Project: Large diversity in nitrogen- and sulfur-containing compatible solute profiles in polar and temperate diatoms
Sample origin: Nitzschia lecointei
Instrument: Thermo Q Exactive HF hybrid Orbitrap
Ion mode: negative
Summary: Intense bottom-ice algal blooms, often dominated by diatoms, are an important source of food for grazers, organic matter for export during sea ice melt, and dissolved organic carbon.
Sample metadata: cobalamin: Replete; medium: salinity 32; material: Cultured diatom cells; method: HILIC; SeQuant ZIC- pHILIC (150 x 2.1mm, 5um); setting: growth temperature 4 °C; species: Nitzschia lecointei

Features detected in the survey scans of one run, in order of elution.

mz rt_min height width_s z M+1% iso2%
61.017 0.92 6.9e5 9 - - -
61.017 0.95 5.1e5 8 - - -
154.087 0.95 1.5e5 42 - - -
169.098 0.95 9.7e4 10 - - -
283.637 0.95 8.6e4 5 - - -
87.008 0.97 1.5e5 12 - - -
206.163 0.97 1.4e5 10 - - -
111.019 0.97 1.2e5 13 - - -
122.967 0.98 1.1e5 6 - - -
88.039 1.00 1.7e5 17 - - -
84.008 1.00 1.6e5 135 - - -
120.056 1.02 7.0e5 7 - - -
61.115 1.02 6.5e5 49 - - -
92.024 1.02 6.3e5 6 - - -
60.869 1.02 5.8e5 8 - - -
148.051 1.02 5.3e5 5 - - -
68.013 1.02 5.3e5 9 - - -
130.040 1.02 5.3e5 4 - - -
150.066 1.02 5.1e5 4 - - -
136.051 1.02 5.1e5 5 - - -
118.040 1.02 4.8e5 8 - - -
123.055 1.02 4.3e5 10 - - -
159.067 1.02 4.0e5 10 - - -
81.045 1.02 4.0e5 10 - - -
157.051 1.02 3.9e5 7 - - -
171.067 1.02 3.8e5 6 - - -
124.051 1.02 3.5e5 6 - - -
110.035 1.02 3.5e5 9 - - -
111.055 1.02 3.4e5 9 - - -
186.078 1.02 3.3e5 8 - - -
107.024 1.02 3.3e5 8 - - -
95.024 1.02 3.2e5 5 - - -
175.062 1.02 3.2e5 8 - - -
163.062 1.02 3.2e5 22 - - -
147.067 1.02 3.0e5 3 - - -
65.997 1.02 2.5e5 19 - - -
99.019 1.02 2.2e5 25 - - -
114.019 1.02 2.0e5 39 - - -
189.078 1.02 1.9e5 11 - - -
146.072 1.02 1.9e5 18 - - -
64.000 1.06 2.0e5 10 - - -
128.009 1.06 7.1e4 6 - - -
60.967 1.08 7.6e5 8 - - -
61.017 1.09 3.8e5 6 - - -
61.004 1.09 2.3e5 24 - - -
283.637 1.09 1.2e5 22 - - -
82.029 1.11 4.7e5 14 - - -
213.074 1.11 2.8e5 11 - - -
102.055 1.12 1.7e5 94 - - -
239.140 1.14 1.3e5 19 - - -
91.029 1.17 7.6e5 6 - - -
145.051 1.17 5.8e5 8 - - -
105.045 1.17 5.6e5 4 - - -
121.051 1.17 5.2e5 5 - - -
130.040 1.17 4.5e5 13 - - -
133.051 1.17 3.9e5 8 - - -
147.067 1.17 2.5e5 7 - - -
146.024 1.17 9.2e4 10 - - -
115.003 1.19 1.4e5 31 - - -
61.027 1.20 3.1e5 37 - - -
74.024 1.20 2.2e5 28 - - -
100.985 1.22 1.7e5 43 - - -
199.170 1.23 2.0e5 13 - - -
206.163 1.23 1.0e5 13 - - -
61.003 1.25 2.6e5 6 - - -
146.965 1.26 5.2e5 98 - - -
60.979 1.30 2.7e5 26 - - -
88.039 1.33 1.1e5 24 - - -
115.039 1.33 8.2e4 11 - - -
145.051 1.34 3.8e5 13 - - -
227.528 1.34 2.1e5 15 - - -
61.005 1.34 2.0e5 18 - - -
60.957 1.37 3.3e5 90 - - -
169.098 1.37 1.1e5 10 - - -
131.035 1.39 4.6e5 9 - - -
118.040 1.39 3.2e5 11 - - -
159.067 1.39 2.8e5 9 - - -
171.067 1.39 2.7e5 10 - - -
227.525 1.39 2.1e5 18 - - -
146.024 1.39 1.0e5 13 - - -
61.005 1.40 3.3e5 6 - - -
137.940 1.45 1.5e5 31 - - -
227.202 1.45 1.2e5 26 - - -
120.056 1.47 5.0e5 6 - - -
121.051 1.47 4.1e5 4 - - -
65.013 1.48 4.7e5 7 - - -
105.045 1.48 3.3e5 14 - - -
172.957 1.48 1.3e5 10 - - -
110.035 1.48 1.3e5 6 - - -
124.051 1.48 1.2e5 7 - - -
61.010 1.50 1.5e5 28 - - -
60.967 1.51 7.0e5 10 - - -
101.023 1.51 7.5e4 10 - - -
61.017 1.53 6.7e5 8 - - -
99.019 1.57 1.0e5 8 - - -
107.024 1.59 1.1e5 11 - - -
114.055 1.59 9.2e4 12 - - -
60.979 1.60 2.7e5 15 - - -
141.001 1.62 1.1e5 24 - - -
206.163 1.62 1.1e5 19 - - -
61.004 1.64 1.8e5 5 - - -
89.023 1.64 9.6e4 8 - - -
60.869 1.65 5.7e5 10 - - -
412.967 1.65 5.5e5 6 - - -
368.977 1.65 3.9e5 6 - - -
566.389 1.67 3.6e5 6 - - -
268.983 1.67 3.4e5 5 - - -
115.003 1.67 1.1e5 8 - - -
311.169 1.68 4.3e5 10 - - -
297.153 1.70 3.4e5 6 - - -
265.148 1.70 2.9e5 6 - - -
61.027 1.71 2.9e5 27 - - -
118.926 1.71 1.1e5 7 - - -
325.185 1.73 2.8e5 18 - - -
251.202 1.77 2.4e5 6 - - -
277.145 1.79 6.0e5 10 - - -
275.202 1.79 1.5e5 5 - - -
315.197 1.80 3.1e5 6 - - -
87.008 1.80 1.2e5 6 - - -
325.202 1.82 6.4e5 8 - - -
162.982 1.82 6.0e5 7 - - -
118.992 1.82 4.1e5 6 - - -
317.213 1.82 3.9e5 6 - - -
227.202 1.82 3.1e5 8 - - -
99.019 1.82 2.6e5 7 - - -
269.213 1.82 1.8e5 7 - - -
225.186 1.82 1.6e5 5 - - -
223.170 1.82 1.4e5 6 - - -
293.176 1.84 3.8e5 14 - - -
221.155 1.84 1.4e5 7 - - -
291.197 1.84 1.3e5 6 - - -
235.171 1.85 1.2e5 5 - - -
201.150 1.85 1.2e5 6 - - -
132.056 1.87 7.1e5 6 - - -
92.024 1.87 5.6e5 8 - - -
121.051 1.87 5.1e5 8 - - -
145.051 1.87 5.1e5 7 - - -
163.062 1.87 4.8e5 6 - - -
133.051 1.87 4.5e5 5 - - -
81.045 1.87 4.3e5 6 - - -
136.051 1.87 4.2e5 6 - - -
105.045 1.87 4.1e5 9 - - -
171.067 1.87 4.0e5 6 - - -
148.051 1.87 3.9e5 5 - - -
123.055 1.87 3.9e5 6 - - -
186.078 1.87 3.6e5 6 - - -
147.067 1.87 3.5e5 5 - - -
134.035 1.87 3.1e5 8 - - -
138.066 1.87 2.6e5 5 - - -
60.957 1.87 2.5e5 15 - - -
297.171 1.87 2.4e5 7 - - -
124.051 1.87 2.3e5 7 - - -
175.062 1.87 2.2e5 6 - - -
118.040 1.87 2.2e5 6 - - -
122.035 1.87 2.0e5 6 - - -
347.187 1.87 2.0e5 16 - - -
110.035 1.87 1.9e5 10 - - -
157.051 1.87 1.8e5 14 - - -
96.056 1.87 1.6e5 6 - - -
100.039 1.87 1.5e5 19 - - -
185.154 1.88 4.1e5 7 - - -
61.017 1.88 2.7e5 6 - - -
241.181 1.88 2.6e5 7 - - -
551.254 1.88 1.9e5 9 - - -
187.134 1.88 1.6e5 17 - - -
227.522 1.88 1.5e5 7 - - -
183.139 1.88 1.1e5 5 - - -
169.098 1.88 1.1e5 6 - - -
349.203 1.90 7.1e5 13 1 29 -
60.967 1.90 5.9e5 17 - - -
265.181 1.90 1.7e5 10 - - -
311.223 1.90 1.2e5 8 - - -
547.223 1.91 3.9e5 7 - - -
435.412 1.91 2.7e5 8 - - -
247.134 1.91 1.4e5 5 - - -
115.003 1.91 1.0e5 8 - - -
527.254 1.93 3.5e5 7 - - -
307.192 1.93 2.6e5 6 - - -
253.145 1.93 2.1e5 8 - - -
315.254 1.93 2.1e5 7 - - -
267.197 1.93 2.0e5 10 - - -
183.004 1.93 1.5e5 8 - - -
209.155 1.93 1.5e5 6 - - -
61.115 1.94 5.7e5 13 - - -
60.869 1.94 5.5e5 7 - - -
186.154 1.94 3.3e5 5 - - -
331.192 1.94 1.9e5 14 - - -
355.250 1.96 5.3e5 9 1 26 -
173.118 1.96 3.2e5 5 - - -
589.233 1.96 2.1e5 6 - - -
281.176 1.96 2.0e5 13 - - -
313.239 1.96 1.7e5 13 - - -
213.149 1.96 1.5e5 10 - - -
221.082 1.97 3.7e5 6 - - -
283.192 1.97 2.8e5 10 - - -
243.197 1.97 2.4e5 7 - - -
227.516 1.97 2.0e5 13 - - -
206.163 1.97 1.2e5 8 - - -
279.161 2.00 7.8e5 8 - - -
323.187 2.00 1.8e5 9 - - -
293.140 2.00 1.7e5 6 - - -
365.198 2.02 4.5e5 23 - - -
177.092 2.02 1.7e5 6 - - -
591.249 2.03 3.8e5 6 - - -
72.008 2.03 1.5e5 23 - - -
329.234 2.03 8.2e4 6 - - -
199.134 2.05 3.4e5 20 - - -
309.208 2.06 4.8e5 13 - - -
214.080 2.06 2.3e5 36 - - -
164.035 2.06 1.5e5 41 - - -
87.008 2.06 9.0e4 11 - - -
283.156 2.08 4.9e5 7 - - -
621.223 2.08 2.4e5 10 - - -
207.102 2.08 2.3e5 6 - - -
327.218 2.08 2.1e5 10 - - -
213.964 2.08 1.6e5 12 - - -
227.129 2.08 1.1e5 6 - - -
145.051 2.10 6.1e5 9 - - -
60.869 2.10 5.7e5 8 - - -
112.985 2.10 5.7e5 6 - - -
92.024 2.10 5.4e5 7 - - -
107.043 2.10 4.5e5 7 - - -
111.055 2.10 4.3e5 6 - - -
133.051 2.10 4.0e5 6 - - -
185.027 2.10 2.7e5 6 - - -
110.035 2.10 2.6e5 10 - - -
108.056 2.10 2.5e5 7 - - -
169.086 2.10 2.4e5 7 - - -
95.024 2.10 2.1e5 9 - - -
124.051 2.10 2.1e5 10 - - -
162.067 2.10 1.7e5 10 - - -
207.012 2.10 1.5e5 6 - - -
141.001 2.10 1.3e5 31 - - -
146.024 2.10 1.2e5 4 - - -
607.244 2.11 5.7e5 8 1 33 -
215.165 2.13 1.5e5 9 - - -
165.040 2.13 1.1e5 4 - - -
125.096 2.13 1.0e5 11 - - -
141.091 2.13 8.3e4 12 - - -
120.056 2.14 7.6e5 6 - - -
130.040 2.14 4.3e5 6 - - -
159.067 2.14 3.5e5 7 - - -
186.078 2.14 2.8e5 8 - - -
147.067 2.14 2.8e5 10 - - -
118.040 2.14 2.5e5 10 - - -
351.218 2.14 2.4e5 9 - - -
144.056 2.14 2.3e5 13 - - -
61.004 2.14 2.3e5 22 - - -
227.517 2.14 2.3e5 23 - - -
120.900 2.14 2.2e5 7 - - -
189.078 2.14 1.5e5 7 - - -
339.182 2.14 1.5e5 10 - - -
60.869 2.16 5.8e5 8 - - -
295.156 2.16 4.8e5 8 - - -
118.903 2.16 3.9e5 8 - - -
116.906 2.16 3.5e5 7 - - -
169.098 2.16 1.1e5 8 - - -
185.118 2.17 1.8e5 11 - - -
551.218 2.17 1.2e5 7 - - -
199.007 2.19 3.3e5 7 - - -
145.086 2.19 3.2e5 9 - - -
89.042 2.19 1.5e5 13 - - -
381.193 2.19 1.3e5 13 - - -
88.039 2.20 1.3e5 36 - - -
131.035 2.22 3.5e5 16 - - -
239.140 2.22 1.4e5 5 - - -
623.239 2.23 3.5e5 8 - - -
367.213 2.23 2.0e5 9 - - -
179.035 2.23 1.9e5 7 - - -
91.021 2.23 1.6e5 25 - - -
213.113 2.23 1.1e5 7 - - -
180.033 2.25 4.7e5 7 - - -
171.012 2.27 4.2e5 10 - - -
61.027 2.27 3.3e5 24 - - -
129.055 2.27 2.4e5 11 - - -
213.074 2.27 2.2e5 7 - - -
181.087 2.27 1.6e5 10 - - -
329.234 2.27 1.2e5 10 - - -
90.970 2.27 8.4e4 5 - - -
60.869 2.28 6.4e5 15 - - -
173.118 2.28 9.2e4 4 - - -
171.102 2.31 4.4e5 19 - - -
120.056 2.33 5.4e5 4 - - -
239.129 2.33 2.1e5 9 - - -
383.096 2.34 4.4e5 6 - - -
81.045 2.36 4.7e5 17 - - -
567.213 2.36 2.4e5 6 - - -
134.894 2.36 1.7e5 17 - - -
61.036 2.37 3.0e5 46 - - -
121.051 2.39 5.2e5 12 - - -
134.035 2.39 4.1e5 8 - - -
157.051 2.39 3.6e5 16 - - -
124.051 2.39 3.3e5 11 - - -
121.040 2.39 2.1e5 9 - - -
154.087 2.39 2.0e5 24 - - -
138.019 2.39 1.9e5 14 - - -
187.061 2.41 3.5e5 7 - - -
93.033 2.41 3.0e5 35 - - -
187.134 2.41 2.3e5 8 - - -
125.060 2.41 1.5e5 14 - - -
74.993 2.41 1.4e5 17 - - -
170.082 2.42 2.0e5 8 - - -
199.097 2.42 1.7e5 10 - - -
68.013 2.44 5.4e5 18 - - -
61.004 2.45 4.3e5 6 - - -
228.161 2.45 4.0e5 7 - - -
149.076 2.45 2.6e5 15 - - -
169.008 2.45 2.0e5 6 - - -
61.115 2.47 6.9e5 34 - - -
318.102 2.47 4.2e5 8 - - -
131.070 2.47 4.0e5 6 - - -
60.979 2.48 3.0e5 27 - - -
100.985 2.48 1.5e5 98 - - -
206.163 2.48 1.3e5 15 - - -
239.140 2.48 9.2e4 12 - - -
60.967 2.50 6.3e5 23 - - -
61.027 2.50 2.6e5 15 - - -
60.957 2.50 2.6e5 28 - - -
227.514 2.50 1.8e5 14 - - -
135.044 2.51 2.2e5 8 - - -
72.008 2.51 1.7e5 7 - - -
120.056 2.53 6.9e5 7 - - -
82.029 2.53 6.3e5 9 - - -
105.045 2.53 5.6e5 16 - - -
123.055 2.53 5.4e5 13 - - -
111.055 2.53 5.1e5 6 - - -
133.051 2.53 4.9e5 17 - - -
148.051 2.53 4.7e5 9 - - -
138.066 2.53 4.2e5 7 - - -
108.056 2.53 3.0e5 8 - - -
99.019 2.53 3.0e5 10 - - -
96.056 2.53 2.6e5 12 - - -
135.067 2.53 2.3e5 13 - - -
144.056 2.53 2.1e5 14 - - -
149.046 2.53 2.0e5 6 - - -
146.072 2.53 2.0e5 11 - - -
639.234 2.53 2.0e5 11 - - -
100.039 2.53 1.8e5 5 - - -
114.019 2.53 1.7e5 30 - - -
141.001 2.53 1.2e5 9 - - -
116.933 2.55 7.2e5 6 - - -
61.010 2.56 1.4e5 8 - - -
155.071 2.56 1.2e5 14 - - -
80.011 2.56 1.1e5 6 - - -
183.102 2.58 2.8e5 8 - - -
167.087 2.58 2.7e5 8 - - -
116.933 2.59 7.1e5 11 - - -
481.139 2.59 2.1e5 7 - - -
515.251 2.59 2.0e5 7 - - -
107.043 2.61 3.8e5 5 - - -
179.034 2.61 1.2e5 5 - - -
227.202 2.61 1.2e5 29 - - -
115.003 2.62 9.9e4 6 - - -
149.096 2.64 1.0e5 5 - - -
214.145 2.65 2.0e5 5 - - -
61.017 2.67 3.9e5 20 - - -
215.129 2.67 3.8e5 5 - - -
193.087 2.67 3.5e5 6 - - -
185.082 2.67 3.2e5 6 - - -
163.076 2.67 1.4e5 5 - - -
117.018 2.67 1.2e5 54 - - -
74.990 2.68 7.2e5 4 - - -
171.066 2.68 3.6e5 17 - - -
92.021 2.68 3.3e5 4 - - -
60.957 2.68 3.2e5 10 - - -
157.086 2.68 2.8e5 6 - - -
93.018 2.68 2.6e5 4 - - -
397.187 2.68 2.4e5 5 - - -
531.246 2.68 2.4e5 5 - - -
297.171 2.68 2.3e5 6 - - -
383.208 2.68 2.3e5 4 - - -
169.086 2.68 2.2e5 4 - - -
295.155 2.68 1.9e5 5 - - -
277.145 2.68 1.6e5 7 - - -
199.097 2.68 1.6e5 8 - - -
87.008 2.68 1.3e5 14 - - -
381.192 2.68 1.1e5 7 - - -
159.102 2.70 7.2e5 4 - - -
193.066 2.70 4.1e5 5 - - -
140.009 2.70 3.3e5 3 - - -
143.070 2.70 3.2e5 4 - - -
312.171 2.70 2.6e5 4 - - -
117.055 2.70 2.4e5 4 - - -
187.097 2.70 2.1e5 7 - - -
115.039 2.70 1.9e5 20 - - -
281.108 2.71 2.4e5 4 - - -
101.023 2.71 1.2e5 12 - - -
100.039 2.71 8.6e4 5 - - -
165.019 2.73 5.1e5 14 - - -
85.028 2.73 4.2e5 11 - - -
61.027 2.73 2.8e5 15 - - -
87.044 2.76 2.6e5 29 - - -
123.055 2.77 5.3e5 4 - - -
114.019 2.77 1.5e5 30 - - -
111.019 2.77 1.2e5 9 - - -
90.970 2.79 1.7e5 16 - - -
214.081 2.80 2.3e5 21 - - -
72.992 2.82 1.2e5 11 - - -
60.979 2.84 2.5e5 22 - - -
105.935 2.87 1.3e5 11 - - -
